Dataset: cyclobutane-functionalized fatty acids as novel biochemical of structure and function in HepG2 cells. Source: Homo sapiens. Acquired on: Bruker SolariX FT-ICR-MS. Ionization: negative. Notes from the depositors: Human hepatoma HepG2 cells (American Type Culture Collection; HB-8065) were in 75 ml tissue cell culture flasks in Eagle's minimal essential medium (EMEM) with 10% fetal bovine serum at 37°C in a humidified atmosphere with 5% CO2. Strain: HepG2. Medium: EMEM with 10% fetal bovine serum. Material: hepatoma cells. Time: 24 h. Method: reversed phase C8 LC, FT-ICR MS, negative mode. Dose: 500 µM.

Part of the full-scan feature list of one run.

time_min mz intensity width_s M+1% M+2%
26.32 1498.008 2.8e5 14 93 -
26.33 1507.995 9.9e5 13 91 53
26.35 740.507 9.4e6 32 48 -
26.35 246.850 5.9e5 9 42 -
26.39 691.537 1.0e6 15 45 12
26.39 816.534 6.5e5 12 54 -
26.39 689.522 5.2e5 15 46 22
26.39 806.548 2.0e5 6 49 -
26.41 247.522 2.8e5 6 - -
26.41 858.588 1.5e5 19 - -
26.42 1457.988 2.5e5 14 - -
26.44 788.507 1.7e5 9 - -
26.45 1483.995 4.6e5 19 105 -
26.47 238.850 5.0e5 6 53 -
26.47 716.478 2.8e5 21 49 -
26.47 641.524 2.3e5 8 49 -
26.48 665.523 8.2e5 17 44 15
26.48 1511.014 3.4e5 30 - -
26.50 1194.727 4.4e5 9 71 44
26.50 665.578 1.7e5 13 - -
26.51 788.525 1.6e6 28 - -
26.51 858.602 2.1e5 18 - -
26.53 1032.686 1.9e6 8 64 25
26.53 638.561 4.7e5 10 39 -
26.53 690.589 2.8e5 11 60 -
26.54 1525.033 2.2e5 28 - -
26.54 1168.713 1.9e5 7 69 -
26.54 1503.043 1.7e5 10 - -
26.56 690.493 3.9e5 15 35 -
26.56 1433.986 3.9e5 12 87 47
26.56 1447.999 2.3e5 18 - -
26.56 1704.152 2.2e5 9 81 -
26.56 1532.017 2.1e5 22 - -
26.56 784.492 1.9e5 22 64 -
26.57 716.508 1.3e7 16 44 11
26.57 1460.004 1.1e6 13 96 41
26.57 1537.032 2.7e5 13 - -
26.57 1472.001 1.8e5 31 - -
26.57 371.265 1.8e5 17 - -
26.57 743.490 1.7e5 18 - -
26.59 1006.672 1.3e6 9 64 24
26.59 238.850 8.0e5 13 42 -
26.59 742.548 6.2e5 19 46 -
26.59 664.575 2.8e5 13 - -
26.59 810.507 2.6e5 28 68 -
26.59 1528.060 2.3e5 18 - -
26.59 742.568 2.2e5 17 - -
26.60 247.522 1.2e6 18 40 -
26.60 1445.038 2.6e5 18 94 -
26.60 1475.018 2.5e5 24 62 -
26.60 1449.005 2.1e5 18 61 -
26.60 358.269 1.8e5 17 54 -
26.62 742.522 2.1e7 18 45 11
26.62 1486.012 8.0e5 13 85 43
26.62 371.278 3.0e5 17 44 -
26.62 719.517 2.7e5 18 - -
26.62 826.087 2.7e5 176 - -
26.63 792.535 2.0e6 28 53 17
26.63 751.511 1.1e6 13 42 16
26.63 789.528 7.7e5 29 - -
26.63 870.644 6.6e5 9 57 24
26.66 754.522 8.9e5 27 50 15
26.66 844.629 3.6e5 9 54 -
26.66 1474.015 2.7e5 19 - -
26.67 780.373 7.1e5 8 48 -
26.67 753.506 3.2e5 14 - -
26.67 1529.062 2.6e5 19 61 -
26.67 724.513 1.8e5 13 65 -
26.67 1533.025 1.7e5 18 76 -
26.69 858.587 2.3e5 17 - -
26.69 827.083 1.7e5 103 - -
26.70 1502.038 1.5e5 24 - -
26.72 1016.692 4.0e5 9 78 -
26.72 780.536 2.8e5 29 - -
26.73 1035.705 2.0e5 8 - -
26.75 990.678 7.8e5 9 66 -
26.75 637.577 3.5e5 10 33 -
26.79 1415.046 2.5e5 9 96 58
26.79 818.549 2.2e5 13 55 -
26.81 717.552 4.0e6 13 57 12
26.81 854.650 2.3e5 8 65 -
26.81 239.198 2.3e5 13 54 -
26.82 678.590 1.8e5 13 52 -
26.84 1182.728 1.5e5 4 - -
26.84 781.539 1.5e5 28 - -
26.85 1020.687 5.6e5 10 68 -
26.85 828.636 3.7e5 7 56 -
26.85 840.556 1.6e5 37 - -
26.87 693.553 2.7e5 15 - -
26.87 800.480 2.6e5 13 - -
26.87 652.576 1.6e5 8 67 -
26.91 256.195 3.2e5 11 - -
26.93 992.694 2.7e5 8 - -
26.96 776.508 2.5e5 112 - -
27.00 858.643 2.3e5 7 - -
27.03 856.584 1.3e6 119 61 -
27.03 256.195 4.3e5 5 - -
27.03 1004.694 2.4e5 10 58 -
27.06 776.482 8.9e5 18 - -
27.06 779.482 1.8e5 13 - -
27.06 859.668 1.6e5 13 - -
27.08 777.529 1.1e6 103 - -
27.08 830.549 2.2e5 33 - -
27.09 692.605 1.4e6 10 50 12
27.09 666.591 6.1e5 11 - -
27.11 802.496 6.7e5 17 52 43
27.11 256.195 6.3e5 4 - -
27.11 777.485 4.7e5 14 - -
27.11 1472.059 1.9e5 48 - -
27.11 796.557 1.5e5 23 - -
27.12 778.477 2.8e5 15 - -
27.14 667.594 3.8e5 9 - -
27.14 1196.743 2.6e5 11 82 -
27.15 757.540 3.1e5 18 33 -
27.17 838.538 1.0e6 34 55 16
27.17 256.529 3.6e5 12 - -
27.17 858.588 2.1e5 26 - -
27.17 830.591 2.0e5 121 - -
27.18 1034.701 9.4e5 9 67 25
27.18 730.523 5.5e5 30 51 21
27.20 718.599 2.1e5 8 - -
27.20 1552.054 2.0e5 8 - -
27.21 766.521 3.9e6 17 49 -
27.21 808.403 7.9e5 9 44 -
27.21 255.523 2.3e5 16 50 -
27.23 756.537 5.7e5 21 - -
27.23 803.544 5.0e5 99 22 -
27.23 1536.029 4.0e5 13 83 -
27.23 256.529 3.6e5 6 - -
27.23 718.619 2.4e5 10 65 -
27.23 783.554 1.5e5 11 - -
27.24 768.489 1.6e5 14 - -
27.27 872.659 4.2e5 8 61 -
27.27 1526.046 2.7e5 31 - -
27.29 830.570 2.6e6 118 - -
27.29 276.875 1.6e5 107 - -
27.30 820.565 3.0e5 20 - -
27.32 776.526 2.4e6 114 - -
27.32 782.551 2.0e5 36 - -
27.35 831.573 1.3e6 110 - -
27.35 247.522 3.8e5 10 - -
27.35 671.068 1.8e5 18 - -
27.36 776.544 1.9e5 100 - -
27.36 700.513 1.8e5 17 - -
27.36 840.542 1.5e5 9 - -
27.38 750.512 9.0e5 106 - -
27.38 1500.025 4.0e5 37 - -
27.38 1018.708 3.1e5 8 74 -
27.41 1527.050 2.5e5 23 - -
27.42 821.568 2.2e5 25 - -
27.44 247.522 7.1e5 5 - -
27.44 1554.070 3.1e5 36 - -
27.44 858.588 1.9e5 46 - -
27.45 778.531 3.4e5 96 29 -
27.45 680.606 3.0e5 10 57 -
27.45 856.664 1.8e5 9 - -
27.47 1474.017 2.9e5 34 - -
27.47 1502.032 2.5e5 24 - -
27.47 742.478 1.5e5 12 - -
27.48 742.557 2.3e5 20 49 -
27.48 769.502 1.8e5 14 - -
27.48 384.272 1.8e5 22 47 -
27.50 1538.045 1.5e6 16 93 55
27.50 247.857 3.3e5 14 22 -
27.50 1580.077 1.5e5 19 - -
27.51 768.536 2.2e7 35 47 12
27.51 256.195 1.2e6 14 45 -
27.51 1555.073 3.7e5 23 61 -
27.51 1487.015 3.4e5 13 - -
27.51 384.286 3.2e5 35 45 -
27.51 745.528 2.7e5 19 - -
27.51 831.529 2.3e5 25 - -
27.53 836.521 4.7e5 35 - -
27.53 1501.029 3.8e5 38 - -
27.54 742.522 1.3e7 22 43 11
27.54 1512.027 1.2e6 16 103 54
27.54 247.522 8.1e5 14 - -
27.56 1486.012 3.5e5 13 - -
27.56 1471.056 2.4e5 34 - -
27.56 810.506 2.0e5 27 62 -
27.56 1581.084 1.5e5 13 - -
27.57 1475.020 2.8e5 20 - -
27.57 742.477 1.7e5 4 - -
27.59 1528.058 2.8e5 22 82 -
27.59 837.524 2.3e5 40 - -
27.59 371.278 1.9e5 22 - -
27.60 1488.025 3.6e5 30 - -
27.66 1463.023 2.0e5 25 - -
27.69 836.433 9.1e5 9 47 -
27.69 830.549 2.3e5 62 - -
27.72 815.543 9.3e5 44 - -
27.72 694.621 7.0e5 11 55 18
27.72 1489.029 3.2e5 25 - -
27.74 802.540 1.1e6 99 - -
27.75 749.565 3.6e5 78 - -
27.77 1462.019 2.0e5 35 - -
27.80 832.576 4.0e5 102 - -
27.80 752.542 1.6e5 30 - -
27.81 814.540 1.6e6 47 - -
27.83 239.522 5.2e5 9 - -
27.83 828.555 3.2e5 68 - -
27.89 718.502 9.3e5 24 - -
27.89 718.494 5.2e5 22 - -
27.89 718.485 2.4e5 30 - -
27.90 718.478 1.6e5 24 - -
27.92 816.546 3.0e5 32 - -
27.92 1505.059 2.4e5 30 - -
27.93 1534.034 2.0e5 30 - -
27.95 1530.074 2.1e5 39 111 -
27.96 770.552 1.2e6 31 52 -
27.96 1504.055 2.7e5 17 - -
27.98 1465.038 7.2e5 15 - -
27.98 248.194 3.5e5 25 - -
27.98 718.556 3.0e5 22 40 44
27.98 1490.037 2.2e5 41 - -
27.98 1452.027 1.6e5 16 - -
28.01 744.538 6.2e6 24 47 14
28.01 721.533 3.7e5 24 - -
28.01 786.507 3.4e5 23 38 -
28.01 359.277 2.5e5 23 44 -
28.01 1476.029 2.3e5 47 113 62
28.01 750.568 2.0e5 39 - -
28.02 718.523 1.7e7 24 46 10
28.02 239.522 1.1e6 22 44 -
28.02 1440.022 3.5e5 17 - -
28.02 1451.023 3.3e5 17 - -
28.02 719.502 2.7e5 21 48 -
28.02 781.515 1.8e5 22 55 -
28.02 772.559 1.7e5 32 - -
28.02 248.529 1.5e5 25 - -
28.05 1464.035 6.1e5 17 - -
28.05 1466.041 2.8e5 17 - -
28.05 718.564 1.9e5 10 - -
28.05 1535.038 1.8e5 23 - -
28.07 1438.016 8.5e5 16 85 -
28.07 745.558 2.2e5 22 - -
28.07 1491.044 1.9e5 26 - -
28.10 1450.017 2.8e5 26 - -
28.10 857.652 1.7e5 80 - -
28.10 1441.025 1.6e5 20 - -
28.11 828.510 1.1e6 22 - -
28.13 830.505 3.0e5 19 59 -
28.13 829.558 1.8e5 24 - -
28.13 858.601 1.7e5 13 - -
28.14 796.570 2.0e5 22 - -
28.16 864.462 6.4e5 10 55 -
28.20 829.513 5.2e5 22 25 -
28.23 808.565 1.6e5 22 - -
28.29 778.556 1.9e5 27 60 -
28.50 887.709 5.3e6 15 66 20
28.51 295.924 3.2e5 16 63 -
28.51 888.737 2.5e5 14 - -
28.56 887.734 4.0e5 15 - -
28.56 887.672 1.8e5 14 65 -
28.63 892.493 1.7e5 6 - -
28.65 899.709 1.6e5 9 84 -
28.68 750.512 3.1e5 22 - -
28.68 873.695 1.8e5 10 62 -
28.69 776.526 7.0e5 22 - -
28.69 831.573 4.4e5 24 - -
28.69 856.584 3.8e5 23 - -
28.69 875.711 2.9e5 9 68 -
28.72 977.751 3.3e5 10 - -
28.72 751.515 2.1e5 28 - -
28.72 744.538 1.5e5 15 - -
28.74 815.543 1.6e5 26 - -
28.75 264.867 3.9e5 9 - -
28.77 991.764 1.9e5 10 71 -
28.77 952.740 1.6e5 16 - -
28.77 959.683 1.5e5 10 66 -
28.78 1027.763 4.8e5 8 52 30
28.78 794.521 2.6e5 23 - -
28.78 978.754 2.3e5 18 - -
28.80 264.867 4.6e5 13 44 -
28.80 802.540 3.7e5 21 - -
28.80 749.565 1.8e5 25 - -
28.81 830.570 7.7e5 24 - -
28.81 777.529 3.3e5 27 35 -
28.81 747.548 3.0e5 26 - -
28.81 935.684 1.9e5 9 - -
28.83 794.551 7.9e6 23 48 14
28.83 936.687 1.8e5 10 - -
28.86 795.535 3.2e5 24 - -
28.86 832.576 1.8e5 26 - -
28.87 1591.065 1.6e5 11 - -
28.90 925.723 3.5e5 10 60 -
28.90 899.708 2.2e5 7 - -
28.95 920.522 1.8e5 11 56 -
28.96 901.725 4.9e5 11 64 -
28.96 1003.765 1.7e5 23 - -
28.99 875.710 1.7e5 10 60 -
29.01 985.696 2.6e5 11 83 -
29.01 1004.768 1.7e5 25 - -
29.04 903.741 4.5e5 8 62 -
29.04 1019.795 2.7e5 10 68 -
29.05 987.712 5.7e5 10 62 42
29.07 961.697 3.8e5 9 86 -
29.07 877.726 2.9e5 8 49 -
29.11 963.714 3.7e5 9 59 -
29.14 951.737 3.4e5 11 78 -
29.14 1005.781 1.9e5 13 - -
29.19 953.752 1.2e6 10 62 -
29.20 927.738 6.7e5 10 58 -
29.26 1013.725 9.7e5 10 70 29
29.28 929.754 9.2e5 9 75 23
29.31 992.726 2.6e5 10 - -
29.32 1015.742 7.8e5 9 62 38
29.35 989.727 1.1e6 10 78 34
29.37 1075.713 2.0e5 9 46 54
29.37 969.783 1.5e5 8 - -
29.43 979.767 1.9e6 9 69 -
29.48 981.782 2.1e6 10 69 28
29.51 955.768 1.9e6 11 67 24
29.55 1041.754 1.7e6 10 70 39
29.55 955.740 1.5e5 5 - -
29.57 1021.811 2.7e5 8 74 -
29.71 1007.796 6.7e6 12 70 28
29.72 335.959 3.8e5 12 70 -
29.77 1024.785 2.1e5 21 - -
29.80 983.798 6.5e5 7 70 -
29.81 1025.787 1.6e5 12 - -
29.92 796.567 2.8e5 11 54 -
29.95 770.570 2.4e5 37 51 -
29.98 771.555 1.4e6 39 31 -
29.98 887.710 1.5e5 37 - -
30.04 770.552 3.1e6 40 - -
30.08 256.867 1.8e5 35 - -
30.14 771.537 1.5e5 12 - -
30.16 747.548 3.0e5 187 - -
30.22 956.771 1.5e5 27 - -
30.25 748.552 1.7e5 97 - -
30.35 1024.784 1.5e5 65 - -
30.37 770.534 1.6e5 15 - -
30.72 750.568 1.5e5 58 - -
31.46 814.539 2.1e5 42 - -
32.11 854.568 1.5e5 25 - -
32.17 857.652 1.7e5 20 - -
32.29 832.576 2.5e5 75 - -
32.37 856.584 4.9e5 414 - -
32.44 751.515 2.4e5 221 - -
32.53 847.558 1.5e5 35 - -
32.56 857.587 2.8e5 89 - -
32.64 776.526 1.0e6 708 - -
32.80 777.529 5.1e5 643 - -
32.99 750.511 4.4e5 401 - -
33.37 847.559 1.7e5 56 - -
33.76 778.531 1.5e5 38 - -
34.29 847.559 1.6e5 47 - -
34.77 857.652 1.6e5 67 - -
35.76 854.569 1.8e5 14 - -
35.89 778.531 1.6e5 22 - -
35.97 827.084 1.5e5 28 - -
37.51 778.532 1.9e5 10 - -
38.01 854.568 1.6e5 14 - -
38.12 1421.882 1.8e5 72 - -
38.25 1422.889 1.9e5 36 - -
38.63 1395.869 2.5e5 83 80 -
39.18 854.568 1.7e5 53 - -
39.30 1369.859 1.7e5 81 - -
39.58 878.567 1.7e5 110 - -
39.64 750.567 2.3e5 12 - -
39.94 857.652 2.0e5 92 - -
40.46 803.544 3.6e5 91 - -
40.78 857.652 1.7e5 48 - -
40.87 1449.911 2.3e5 61 105 -
40.90 844.510 1.5e5 16 - -
41.27 1425.904 1.8e5 95 - -
41.43 1423.898 3.7e5 94 - -
41.52 807.575 1.5e5 58 - -
41.57 1397.885 4.0e5 89 - -
41.60 1399.891 2.2e5 64 - -
41.66 1398.889 3.6e5 96 - -
41.72 671.068 1.6e5 164 - -
41.73 827.083 1.6e5 123 - -
41.78 1424.901 3.4e5 93 - -
41.97 1373.881 1.5e5 13 - -
42.15 878.567 1.5e5 85 - -
42.30 1371.874 2.5e5 79 - -
42.78 1372.878 2.3e5 108 - -
43.41 827.083 1.5e5 46 - -
44.15 878.567 1.7e5 113 - -
44.38 1452.931 2.7e5 58 - -
44.54 1427.918 2.2e5 3 - -
44.72 1451.928 2.5e5 109 - -
44.80 827.083 1.8e5 22 - -
44.80 857.652 1.7e5 151 - -
45.02 1425.913 4.5e5 117 96 46
45.63 1400.904 3.3e5 78 - -
45.63 827.082 1.7e5 27 - -
46.01 1399.901 3.8e5 67 - -
46.01 832.574 1.5e5 43 - -
46.22 1401.909 2.2e5 97 - -
46.25 751.515 1.6e5 86 - -
46.37 878.567 1.5e5 60 - -
46.90 671.068 1.6e5 32 - -
47.43 827.083 1.7e5 105 - -
47.83 1400.905 1.5e5 42 - -
48.12 857.588 1.8e5 44 - -
48.16 898.553 1.7e5 8 - -
48.82 1400.904 1.5e5 21 - -
